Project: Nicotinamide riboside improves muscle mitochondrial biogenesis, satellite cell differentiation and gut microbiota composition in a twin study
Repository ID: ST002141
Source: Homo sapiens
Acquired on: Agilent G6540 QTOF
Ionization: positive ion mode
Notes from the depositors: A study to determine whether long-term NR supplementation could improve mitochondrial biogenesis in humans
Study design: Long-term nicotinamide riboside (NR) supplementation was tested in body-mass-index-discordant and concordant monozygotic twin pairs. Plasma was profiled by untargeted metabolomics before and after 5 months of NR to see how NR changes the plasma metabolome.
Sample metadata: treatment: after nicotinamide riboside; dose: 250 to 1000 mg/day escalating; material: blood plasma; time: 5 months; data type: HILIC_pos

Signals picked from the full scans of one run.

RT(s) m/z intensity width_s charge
544 336.325 6.1e2 7 -
544 556.439 3.8e2 4 -
546 218.984 8.0e2 14 -
546 408.369 5.8e2 17 -
546 203.064 5.6e2 6 -
546 675.680 4.0e2 8 -
548 435.321 8.9e2 13 -
548 437.348 5.7e2 5 -
548 172.956 4.9e2 18 -
548 255.944 6.3e2 14 -
549 222.113 1.1e3 17 -
549 157.170 4.9e2 6 -
549 214.918 4.6e2 10 -
549 527.434 4.2e2 7 -
551 136.931 4.3e2 7 -
552 235.093 7.0e2 29 -
552 145.985 5.3e2 4 -
552 214.253 4.7e2 11 -
553 279.159 8.2e2 4 -
553 129.103 7.4e2 7 -
553 239.082 6.5e2 9 -
554 157.134 4.6e2 26 -
554 226.159 5.5e2 19 -
555 413.266 5.4e2 12 -
556 273.253 4.4e2 11 -
556 139.051 4.4e2 5 -
556 600.466 4.3e2 9 -
557 244.191 8.9e2 35 -
557 437.345 8.7e2 8 -
557 199.128 7.6e2 7 -
557 664.459 6.0e2 9 -
557 364.340 4.5e2 5 -
557 255.944 4.2e2 9 -
557 584.467 4.1e2 3 -
557 422.331 4.0e2 7 -
557 393.290 4.0e2 11 -
558 325.200 4.4e2 10 -
559 143.119 5.4e2 5 -
559 145.985 5.1e2 16 -
560 214.917 4.4e2 9 -
560 496.423 6.3e2 11 -
560 193.973 5.6e2 10 -
560 419.314 5.0e2 4 -
560 556.439 4.9e2 7 -
560 89.059 4.0e2 6 -
561 168.123 7.1e2 9 -
562 243.287 4.2e2 20 -
562 114.091 6.4e2 5 -
562 322.285 4.4e2 15 -
562 166.121 4.4e2 11 -
563 143.117 4.8e2 6 -
563 322.289 3.8e2 12 -
563 225.129 6.2e2 13 -
563 227.176 5.5e2 8 -
564 382.379 1.0e3 37 -
564 103.050 5.5e2 9 -
564 157.170 5.4e2 9 -
564 316.321 3.9e2 7 -
565 123.055 4.7e2 16 -
566 358.366 5.3e2 7 -
566 276.196 9.3e2 23 -
566 229.198 6.5e2 22 -
567 395.169 4.2e2 12 -
568 540.445 5.3e2 9 -
568 419.317 4.5e2 21 -
568 325.200 4.4e2 9 -
568 237.234 5.6e2 8 -
568 137.071 5.1e2 13 -
568 428.337 5.0e2 34 -
568 136.931 4.3e2 9 -
569 218.984 6.4e2 23 -
570 340.351 5.1e2 12 -
570 124.039 5.1e2 6 -
570 336.324 8.3e2 36 -
570 235.000 5.9e2 37 -
570 284.296 5.6e2 20 -
571 225.133 5.2e2 4 -
571 538.539 4.5e2 6 -
572 226.181 7.3e2 9 -
572 424.363 6.9e2 16 -
573 380.336 4.6e2 6 -
573 185.129 4.4e2 4 -
573 382.379 1.0e3 13 -
573 239.082 4.3e2 5 -
574 152.118 1.1e3 4 -
574 203.064 6.0e2 4 -
575 393.289 4.6e2 10 -
576 208.134 6.9e2 24 -
576 452.394 6.6e2 15 -
576 227.170 5.2e2 6 -
576 325.204 5.3e2 12 -
576 429.403 4.3e2 10 -
577 171.150 4.3e2 5 -
577 165.112 5.8e2 13 -
578 199.127 5.2e2 4 -
578 483.406 4.2e2 7 -
578 124.040 4.0e2 10 -
578 182.139 3.8e2 11 -
579 225.132 6.5e2 13 -
579 111.055 5.3e2 13 -
579 496.422 5.1e2 10 -
579 279.159 5.0e2 22 -
579 114.092 4.5e2 13 -
580 384.401 8.2e2 11 -
581 226.180 5.1e2 7 -
581 209.138 4.9e2 8 -
582 271.915 4.4e2 4 -
582 316.321 4.6e2 11 -
583 212.144 6.3e2 6 -
583 251.185 4.4e2 7 -
583 395.168 3.9e2 18 -
584 239.081 4.1e2 7 -
585 199.134 5.3e2 12 -
585 452.393 4.6e2 21 -
585 226.160 5.3e2 10 -
585 556.443 4.5e2 35 -
585 151.036 4.2e2 15 -
585 193.930 4.2e2 15 -
585 413.266 3.8e2 13 -
586 325.200 4.1e2 10 -
586 679.510 3.8e2 10 -
587 181.169 4.4e2 8 -
588 358.369 4.4e2 15 -
588 226.182 7.7e2 5 -
588 110.060 3.9e2 15 -
589 229.200 5.5e2 4 -
589 209.137 4.7e2 6 -
589 422.327 4.2e2 13 -
589 176.141 4.2e2 5 -
590 139.049 5.3e2 16 -
590 243.286 4.3e2 7 -
590 223.155 4.0e2 6 -
590 364.337 4.0e2 6 -
590 208.170 3.9e2 7 -
590 538.538 5.5e2 4 -
590 408.368 5.2e2 25 -
590 322.284 4.5e2 10 -
591 251.185 9.0e2 21 -
591 537.536 6.6e2 52 -
591 428.335 5.3e2 5 -
591 419.317 4.5e2 4 -
592 199.129 6.5e2 9 -
592 143.117 6.0e2 9 -
592 372.347 4.7e2 4 -
592 177.958 4.0e2 6 -
593 137.071 7.6e2 4 -
593 103.050 7.2e2 13 -
593 384.346 6.5e2 10 -
593 413.267 4.0e2 7 -
593 350.324 5.9e2 15 -
593 272.232 5.0e2 13 -
595 340.350 4.4e2 21 -
595 172.956 5.4e2 10 -
595 193.929 4.3e2 5 -
595 369.383 4.2e2 10 -
596 394.165 1.2e3 27 -
596 157.170 4.5e2 13 -
596 428.338 4.6e2 20 -
597 195.185 5.8e2 15 -
597 111.056 4.2e2 15 -
599 158.154 1.2e3 10 -
599 237.232 6.0e2 12 -
599 336.325 8.7e2 10 -
599 227.174 6.4e2 23 -
599 196.126 5.2e2 4 -
600 226.160 4.9e2 7 -
601 325.202 7.0e2 8 -
601 350.329 4.9e2 26 -
601 273.254 4.3e2 9 -
602 413.266 3.8e2 4 -
603 218.983 4.9e2 6 -
603 512.410 4.2e2 7 -
604 141.959 9.7e2 35 -
604 90.935 4.4e2 4 -
605 139.050 4.6e2 23 -
605 393.289 4.5e2 14 -
605 169.089 4.1e2 6 -
605 408.371 4.0e2 13 -
605 452.398 3.8e2 8 -
606 123.084 7.8e2 19 -
606 537.534 4.4e2 9 -
606 155.081 4.1e2 7 -
606 512.420 4.1e2 3 -
606 358.368 4.3e2 34 -
607 208.133 8.3e2 10 -
607 212.146 5.8e2 6 -
608 279.159 6.6e2 8 -
608 380.337 3.8e2 6 -
609 226.181 5.7e2 4 -
609 227.156 4.7e2 9 -
609 226.163 3.8e2 4 -
611 132.102 1.2e3 6 -
611 199.134 6.4e2 6 -
612 227.176 6.1e2 13 -
612 212.149 9.0e2 21 -
612 244.190 7.9e2 24 -
612 166.122 4.6e2 10 -
614 209.139 6.2e2 10 -
614 419.316 5.6e2 8 -
614 243.288 4.4e2 7 -
